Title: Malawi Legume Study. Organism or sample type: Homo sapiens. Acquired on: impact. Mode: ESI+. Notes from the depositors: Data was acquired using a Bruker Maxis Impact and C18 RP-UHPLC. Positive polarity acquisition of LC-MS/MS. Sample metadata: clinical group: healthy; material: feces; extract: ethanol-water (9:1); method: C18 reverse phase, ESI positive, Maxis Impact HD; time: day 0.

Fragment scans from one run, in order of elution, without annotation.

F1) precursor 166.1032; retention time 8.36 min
85.0408=4
91.0520=8
94.0529=10
107.0579=5
124.0872=100
125.0797=15
148.0882=5

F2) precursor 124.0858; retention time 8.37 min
83.0594=4
107.0620=1
122.0614=1
124.0868=100

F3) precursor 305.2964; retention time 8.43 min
90.9767=3
123.0925=31
135.0884=5
164.8965=4
164.9144=4
176.0691=4
184.8862=5
185.8856=3
249.2331=4
259.8830=3
262.8309=3
269.8688=5
281.1935=4
290.2703=4
305.2958=100

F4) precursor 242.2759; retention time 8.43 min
86.1027=72
90.9771=100
177.9752=72
227.1132=96
228.8965=76

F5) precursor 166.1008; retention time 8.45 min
84.0552=8
118.9713=6
124.0862=100
133.0753=5
149.0784=3
166.0970=91

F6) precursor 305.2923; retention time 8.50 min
123.0898=14
128.9447=2
134.0794=3
135.0756=3
138.9040=3
149.1077=3
162.9144=3
185.0461=4
234.0904=2
241.2411=4
262.8922=4
262.9814=3
279.8987=3
290.2678=4
305.2961=100

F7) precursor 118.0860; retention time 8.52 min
99.0415=6
118.0854=100

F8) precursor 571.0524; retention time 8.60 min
81.0315=5
87.0468=4
117.0849=4
119.0822=5
159.0622=4
163.9986=4
175.1314=7
183.1179=7
186.1207=5
211.1484=4
254.0953=4
291.2182=4
300.2845=4
351.2378=4
436.7582=3
518.6552=4
545.3794=3
568.5119=4
568.5778=5
569.4078=5
569.5265=4
571.0546=100

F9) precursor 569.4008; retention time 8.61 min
81.0294=47
81.0694=58
107.0870=56
184.8849=51
186.1040=65
195.1169=51
233.1809=49
266.2888=54
284.8229=84
300.2901=100
335.2735=54
340.1254=42
351.7283=60
360.7416=51
389.2446=49
434.8910=51
438.2751=54
478.3354=49
525.8455=56
536.5007=46
550.5047=81
566.5797=56

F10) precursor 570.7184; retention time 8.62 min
81.0312=5
81.0706=4
117.0921=5
135.1146=4
154.0908=2
157.0990=3
184.8939=3
211.1562=3
233.1768=3
248.1553=3
255.1572=2
267.2103=2
283.2780=3
300.2823=5
306.2008=3
313.1849=3
371.2255=4
424.7930=3
478.3956=4
531.7011=3
568.5684=8
570.7184=100

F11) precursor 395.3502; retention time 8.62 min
85.0264=6
123.0961=6
137.1309=7
184.8884=4
190.8981=4
222.0951=7
225.1557=6
226.9214=6
274.2613=5
282.8305=5
347.1323=7
352.7999=13
353.0159=5
363.2130=9
377.3055=5
377.3311=6
380.3495=4
391.9326=5
395.3508=100

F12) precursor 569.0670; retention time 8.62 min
87.0435=36
93.0724=45
117.0927=35
133.1021=47
171.1178=35
197.1080=65
213.1128=54
223.0645=45
244.1726=65
247.8314=47
282.2742=58
310.3160=65
311.3013=55
312.2983=41
350.2686=59
354.9933=42
494.3401=68
508.4155=42
558.5543=45
565.3749=39
566.5045=36
566.5709=100

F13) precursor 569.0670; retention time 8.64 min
81.0315=91
87.0438=59
184.8846=74
199.1454=66
215.1451=60
244.1733=74
246.2870=100
261.1505=70
267.1934=83
273.1726=62
291.2148=60
294.9346=53
341.1918=53
409.2712=53
429.2239=66
447.2943=55
477.7672=53
486.3958=70
487.3469=60
507.3569=68
566.5928=66
567.4564=91

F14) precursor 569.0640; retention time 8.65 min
81.0308=48
117.0878=60
157.0993=49
158.9642=56
175.1300=36
186.1236=100
215.1431=69
244.1679=29
282.2733=32
292.2211=30
319.1841=29
352.1750=29
352.7932=39
371.2345=30
379.7342=30
389.2363=38
445.3702=38
474.3148=32
511.7502=37
552.5409=37
565.5504=35
566.5428=57

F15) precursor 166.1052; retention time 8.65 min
84.0392=5
107.0590=6
120.0789=6
122.0829=8
124.0862=100
125.0878=23
137.1116=8
148.0855=7

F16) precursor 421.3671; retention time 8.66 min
127.1426=5
146.9886=7
149.0220=26
164.0786=5
195.1309=7
221.0576=8
226.9454=7
239.0917=5
242.8288=7
247.2140=8
273.9200=5
278.1047=5
282.7932=6
293.1665=6
310.8322=5
318.2756=5
352.8173=7
365.2973=6
380.2849=5
386.1693=5
419.8089=7
421.3674=100

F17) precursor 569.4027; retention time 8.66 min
81.0302=52
152.0132=52
175.1327=61
200.9535=55
244.1663=100
259.0523=45
263.8683=53
267.1810=47
270.8666=45
282.2840=98
283.2884=56
299.3114=56
311.3101=73
369.7104=48
371.1772=52
409.7729=45
440.8980=47
445.3802=47
448.3068=42
505.3322=48
521.5916=52
566.5567=48

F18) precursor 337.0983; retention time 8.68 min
80.9441=6
125.0957=4
152.0046=5
158.9830=6
169.0330=11
198.9950=5
215.8764=4
233.2317=5
275.1727=5
301.1363=6
308.9026=4
337.1018=100

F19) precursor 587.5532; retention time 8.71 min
77.0582=10
168.0419=8
175.1328=8
184.8986=9
205.0798=8
210.1221=8
226.9495=7
248.1683=11
265.2767=10
266.2791=11
273.9118=7
284.8096=11
299.1411=24
309.1112=8
327.8700=8
327.9939=7
343.1692=13
421.2496=7
500.9909=7
566.5427=11
585.4219=12
587.5508=100

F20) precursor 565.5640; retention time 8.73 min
81.0312=13
90.9744=9
117.0923=8
173.1148=10
201.0873=9
226.9514=15
267.1666=9
275.1742=9
282.2765=75
300.3036=16
309.3178=10
310.3136=71
311.3150=36
312.3274=8
327.3405=16
328.3351=9
335.8119=9
362.9282=11
379.7443=8
496.3267=8
563.3785=21
565.5687=100

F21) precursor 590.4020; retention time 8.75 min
81.0319=3
92.8733=4
99.0799=7
117.0905=7
151.0867=3
186.1258=5
264.2652=5
277.2112=4
291.2170=4
371.0821=3
429.2935=3
447.3744=10
487.3246=5
532.3067=4
576.5690=5
587.4931=5
587.5488=100
588.3952=4
588.5491=34
588.7574=5
590.4022=53

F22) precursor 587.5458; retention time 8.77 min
80.9460=7
97.1010=3
117.0879=7
137.0197=2
175.1329=4
177.9525=2
184.8999=3
186.1205=3
208.9125=3
210.0620=4
257.0788=3
273.1935=5
274.1833=3
291.2227=3
305.8731=3
313.2008=7
331.7435=3
487.3173=3
497.3550=3
530.4744=3
569.8777=3
587.5519=100

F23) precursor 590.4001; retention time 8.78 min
81.0303=7
90.9807=3
117.0904=8
186.1239=6
244.1670=6
253.1042=3
264.2693=3
390.2485=3
576.5679=4
587.4734=5
587.5486=88
588.5520=34
590.4023=100

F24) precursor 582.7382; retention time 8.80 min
80.9483=34
81.0298=100
117.0906=89
153.1627=43
175.1316=53
186.1262=31
215.1468=40
230.0663=33
256.1546=30
258.1689=33
263.2351=31
269.2124=33
282.2879=31
291.2205=41
299.1358=32
302.2159=45
311.3114=38
380.2555=34
389.2535=39
467.8163=31
503.4005=33
579.9008=42

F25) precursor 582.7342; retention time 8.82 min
80.9454=36
82.0792=23
115.0773=27
117.0898=100
157.1096=27
184.8896=26
186.1236=85
215.1462=32
233.1734=37
234.1930=24
244.1631=25
255.1616=23
271.1521=23
289.1935=22
293.8993=22
325.2142=23
343.7784=29
344.7609=29
488.3328=27
554.3646=25
566.4602=23
579.8855=32

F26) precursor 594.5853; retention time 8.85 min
158.9673=8
190.9092=11
236.2382=20
237.2398=18
254.1412=8
254.9410=7
264.2688=100
265.2713=25
282.2812=17
310.3230=10
487.3740=7
545.5499=6
558.5715=10
559.5613=10
576.5707=55
577.5745=32
578.5707=15
590.7457=18
591.0753=24
591.3987=27
591.7661=6
592.4676=9

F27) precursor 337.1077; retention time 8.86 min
135.0096=5
168.0397=4
169.0341=12
209.1900=4
250.1090=4
288.1643=4
294.9475=5
326.9139=5
333.9300=4
337.1057=100

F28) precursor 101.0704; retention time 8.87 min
88.9918=6
92.9452=4
98.0098=7
101.0706=100

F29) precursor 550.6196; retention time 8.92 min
81.0751=15
167.0756=22
169.0837=13
170.9758=13
197.0809=12
238.9044=10
269.2601=10
296.2556=12
298.2592=10
298.3197=16
298.3473=100
299.3517=18
317.2148=13
339.7480=19
382.8088=11
402.8610=15
416.9955=16
429.9642=10
529.4673=13
547.3339=14
547.4348=12
547.5005=11

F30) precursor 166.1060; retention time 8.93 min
107.0593=9
124.0874=100
125.0807=9
148.0824=5

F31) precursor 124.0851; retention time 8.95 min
83.0597=3
84.0569=1
115.9814=1
124.0864=100

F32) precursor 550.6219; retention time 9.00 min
152.0071=1
165.0934=1
218.9208=2
250.2650=2
253.1937=1
262.2640=1
298.2924=2
298.3484=6
299.3513=3
342.3245=2
350.8491=1
430.9475=2
471.3616=2
489.4289=1
521.6731=1
544.8176=2
546.0369=1
547.2327=2
547.3451=1
547.3876=2
548.5275=1
550.6298=100

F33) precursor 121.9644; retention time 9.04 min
95.0672=25
121.9658=100

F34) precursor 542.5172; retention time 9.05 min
149.1169=9
198.1574=11
219.2125=9
240.2737=13
252.2700=21
253.2705=13
268.9557=8
270.2811=20
271.2767=19
273.9151=8
300.2948=11
301.0529=9
326.3021=8
504.8637=12
506.4928=21
524.5024=40
525.4355=10
525.5208=15
526.5016=8
539.3598=10
540.5386=16
542.5170=100

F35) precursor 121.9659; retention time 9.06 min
103.9575=19
121.9660=100

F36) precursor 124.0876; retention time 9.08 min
83.0601=1
107.0597=1
124.0869=100

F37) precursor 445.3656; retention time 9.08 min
83.0882=7
107.9696=9
109.0624=6
140.9685=6
148.9327=6
149.0233=10
165.0682=7
166.0489=7
185.8935=5
191.0228=5
215.1144=7
231.1499=11
233.9458=5
235.2309=7
308.3052=6
313.2944=5
344.1759=5
363.0087=6
443.2511=7
443.3289=100
443.7033=6
445.3634=16

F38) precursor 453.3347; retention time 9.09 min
82.9443=4
138.9047=5
167.1296=5
184.1362=7
187.0362=45
188.0406=6
205.0489=6
215.0760=7
216.9191=6
226.9263=5
226.9538=5
257.0157=5
282.8197=6
284.8139=17
285.8176=6
307.2069=9
333.1139=4
371.0275=5
412.3223=4
433.3135=4
436.4216=6
453.3320=100

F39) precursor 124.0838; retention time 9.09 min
82.0426=1
83.0593=1
84.0407=1
107.0586=1
115.9661=1
124.0865=100

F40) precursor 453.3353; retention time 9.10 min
90.9773=3
108.9831=4
123.1153=3
135.9759=3
158.9646=5
169.0363=3
184.8932=5
187.0378=37
205.0455=3
215.2163=5
216.9222=7
270.3184=10
284.8141=7
286.9888=3
303.8364=4
318.7961=4
407.0926=4
436.4138=5
437.4194=3
451.2100=5
451.3874=4
453.3329=100

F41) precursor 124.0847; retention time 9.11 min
83.0603=1
84.0555=1
104.8644=1
124.0866=100

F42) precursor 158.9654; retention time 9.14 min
90.9758=100

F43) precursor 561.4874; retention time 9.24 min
81.0335=11
90.9782=17
190.0197=11
226.9510=27
266.2782=6
268.7848=7
271.2798=10
282.1371=7
282.2832=12
310.3076=9
344.7682=12
382.9173=7
501.6648=7
522.5286=7
540.5322=9
558.4002=7
558.4804=23
558.5386=15
559.3345=13
559.3868=33
559.5150=33
561.4902=100

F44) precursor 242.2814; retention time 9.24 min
85.1005=5
107.9676=11
139.1020=3
172.0885=5
197.9856=4
242.2849=100

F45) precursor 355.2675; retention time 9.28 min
90.9773=59
105.0473=50
109.1017=54
133.1024=48
143.0867=46
145.0971=46
147.1168=94
158.9626=43
159.1139=54
160.1168=69
160.9712=43
161.1302=39
174.1361=43
177.1258=44
184.8882=100
198.9908=52
202.9973=44
211.0676=39
213.1670=48
257.1913=46
287.1953=54
353.2322=57

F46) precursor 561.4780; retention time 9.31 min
90.9739=22
226.9501=59
258.8875=15
262.2561=34
263.2501=14
264.2692=36
282.1623=15
282.2764=21
284.3012=19
310.3196=26
333.2778=15
428.8057=14
515.3069=15
540.5256=24
544.5205=35
545.5157=21
546.4854=17
558.5244=26
559.3177=18
559.3805=82
559.5151=100
559.8638=14

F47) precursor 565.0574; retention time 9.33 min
90.9768=18
158.9632=51
226.9513=36
227.9522=15
260.9337=15
262.2536=17
264.2695=90
265.2701=23
266.9210=19
282.2794=47
310.3156=36
352.8035=18
353.8010=16
362.9299=21
526.4999=20
544.5079=32
545.5068=38
550.5148=16
561.4882=34
562.3358=22
562.4346=24
562.4874=100

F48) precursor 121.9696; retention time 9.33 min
95.0525=14
98.9552=22
121.9679=100

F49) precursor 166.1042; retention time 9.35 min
81.0405=7
107.0591=9
122.0836=6
123.0798=6
124.0617=4
124.0855=100
125.0826=22
135.0826=4
146.9166=6
148.0817=8
152.0939=5

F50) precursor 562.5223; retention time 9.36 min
90.9770=20
149.1372=12
158.9636=42
226.9497=57
252.2702=18
258.9118=12
264.2703=86
265.2701=17
280.8564=11
282.2774=24
310.3157=21
341.1614=11
345.9015=11
515.3110=19
526.5103=29
544.5132=100
545.5291=37
559.3669=41
559.4630=11
559.5186=54
560.2811=11
560.5182=50

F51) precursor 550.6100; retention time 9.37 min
80.9487=15
87.0406=29
90.9779=15
151.1527=16
152.0058=15
199.1074=17
211.2217=23
213.0294=15
216.9223=54
226.9519=45
228.2263=17
232.8916=18
258.9803=17
264.2704=51
298.3464=100
380.9306=18
414.9674=18
448.1898=19
536.3596=19
536.5079=46
547.4834=25
548.5726=20

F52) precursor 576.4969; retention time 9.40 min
81.0316=8
87.0464=18
114.0909=10
173.1112=11
205.0441=8
215.1810=9
240.9725=10
306.8458=9
330.1357=11
339.1711=13
341.1991=11
341.3485=9
345.1221=8
353.2005=9
429.0029=9
459.7021=11
573.3556=15
573.3950=9
573.5159=12
574.3967=26
574.5057=11
576.4921=100

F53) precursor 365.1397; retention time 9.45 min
80.9532=11
90.9784=13
199.1124=10
226.9540=10
230.9552=7
243.0926=9
263.1252=6
297.8965=7
301.2625=6
307.1152=6
345.1670=6
346.2993=6
362.2961=6
363.1526=11
363.2763=8
365.1370=100

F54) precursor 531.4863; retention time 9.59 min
78.0162=1
90.9751=5
97.1008=1
158.9624=4
172.9859=1
216.9272=1
226.9489=13
227.9504=1
228.9363=1
256.9614=1
313.1647=1
354.1003=1
394.8979=1
397.1764=1
406.4226=1
420.7916=1
436.8965=1
483.3662=1
510.8205=1
528.3367=1
529.3274=1
531.4860=100

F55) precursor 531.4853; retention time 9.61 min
85.1006=2
90.9742=6
152.8977=2
158.0237=2
158.9631=2
190.0179=1
192.9000=1
200.9580=2
221.2307=2
226.9491=13
235.1277=1
306.9003=2
395.2576=1
401.0553=3
428.9753=1
436.9424=1
461.1243=1
465.9486=1
490.9742=2
528.4055=1
529.2946=1
531.4863=100

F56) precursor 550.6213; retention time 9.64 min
90.9736=24
107.9675=17
158.9643=29
216.9202=34
217.0817=9
226.9490=15
274.3142=11
289.1395=13
296.3256=17
297.3389=9
298.3481=100
299.3506=26
307.7523=10
337.3065=12
344.0074=10
380.0803=13
420.6704=13
432.2216=10
480.8899=10
506.1097=11
533.4952=11
533.5740=11

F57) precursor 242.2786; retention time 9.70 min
85.0999=56
87.9732=51
90.9777=100
110.0599=49
172.9807=65
184.8839=70
193.0070=47
197.9899=60
198.9545=54

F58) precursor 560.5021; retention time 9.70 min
90.9741=13
153.0519=10
158.9666=13
163.0733=9
175.1468=8
226.9501=39
233.0195=9
239.1913=8
245.2254=8
263.2418=10
302.8244=8
337.1099=10
347.9432=10
360.0274=9
391.0291=8
494.8300=8
513.3477=8
515.3167=10
557.3534=10
557.4723=9
557.4947=11
560.5081=100

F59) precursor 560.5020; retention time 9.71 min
90.9757=8
101.0717=3
111.1153=3
133.1020=3
139.1144=4
148.0076=3
154.1301=3
158.9617=8
169.1293=3
171.0204=3
190.9701=3
197.1506=3
216.9299=4
226.9537=15
233.0760=4
257.9962=3
263.1570=3
310.3142=4
326.9459=3
392.9889=3
558.3851=3
560.4992=100

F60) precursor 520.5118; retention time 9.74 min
121.1041=6
216.9268=4
226.9545=5
232.1003=7
236.2297=7
252.2643=17
259.1624=4
264.2675=100
265.2758=24
266.2370=5
266.2768=6
270.2825=5
282.2509=5
282.2815=27
284.8038=6
291.1214=4
315.1949=5
352.9656=5
490.4884=9
517.3321=9
518.5302=5
520.5118=67

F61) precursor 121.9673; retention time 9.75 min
103.9566=14
121.9655=100

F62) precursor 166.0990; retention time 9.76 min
83.0654=6
85.0476=5
107.0606=3
124.0880=75
125.0690=8
125.0887=3
148.0850=4
149.0982=5
166.0995=100

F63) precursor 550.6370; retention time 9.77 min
120.9876=1
137.1365=1
147.0133=1
214.0466=1
216.9241=1
226.9489=1
229.1418=1
243.9433=1
275.1631=2
282.0551=1
282.8237=1
296.3289=2
298.3504=11
299.3596=1
349.1204=1
369.2196=1
414.2667=1
477.1958=1
502.4570=1
507.0863=1
547.4683=1
550.6305=100
